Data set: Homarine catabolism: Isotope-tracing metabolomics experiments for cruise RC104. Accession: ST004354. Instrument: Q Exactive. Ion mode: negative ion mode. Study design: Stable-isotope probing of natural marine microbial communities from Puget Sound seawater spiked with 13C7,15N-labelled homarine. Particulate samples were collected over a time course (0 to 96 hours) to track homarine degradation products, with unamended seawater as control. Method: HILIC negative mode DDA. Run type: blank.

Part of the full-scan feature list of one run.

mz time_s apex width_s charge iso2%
211.911 1099 4.5e4 8 - -
109.076 1099 2.5e4 105 - -
151.050 1099 2.3e4 13 - -
157.011 1099 2.1e4 14 - -
137.046 1099 2.1e4 9 - -
132.019 1099 1.6e4 32 - -
205.073 1099 1.6e4 15 - -
275.891 1099 1.2e4 9 - -
222.914 1099 1.1e4 8 - -
203.093 1099 1.1e4 7 - -
264.412 1101 1.3e4 16 - -
171.138 1102 1.8e4 15 - -
156.056 1103 1.7e4 23 - -
135.066 1103 1.1e4 19 - -
179.056 1105 1.3e4 12 - -
187.930 1105 1.1e4 5 - -
61.026 1106 1.7e4 17 - -
212.026 1106 1.7e4 35 - -
220.916 1106 1.4e4 37 - -
199.938 1106 1.2e4 30 - -
211.279 1107 4.1e4 26 - -
212.017 1107 3.5e4 37 - -
271.900 1107 1.5e4 42 - -
264.910 1107 1.3e4 10 - -
121.028 1109 3.5e4 5 - -
142.962 1109 2.5e4 35 - -
220.944 1109 2.3e4 9 - -
256.236 1109 1.8e4 151 - -
158.955 1109 1.6e4 37 - -
61.003 1109 1.4e4 55 - -
257.921 1109 1.3e4 10 - -
211.066 1109 1.3e4 8 - -
293.176 1110 1.5e4 56 - -
284.267 1110 1.2e4 17 - -
134.960 1111 2.5e4 44 - -
179.941 1111 1.1e4 11 - -
200.093 1111 1.1e4 8 - -
89.013 1112 2.3e4 18 - -
283.880 1112 1.6e4 36 - -
191.093 1112 1.6e4 18 - -
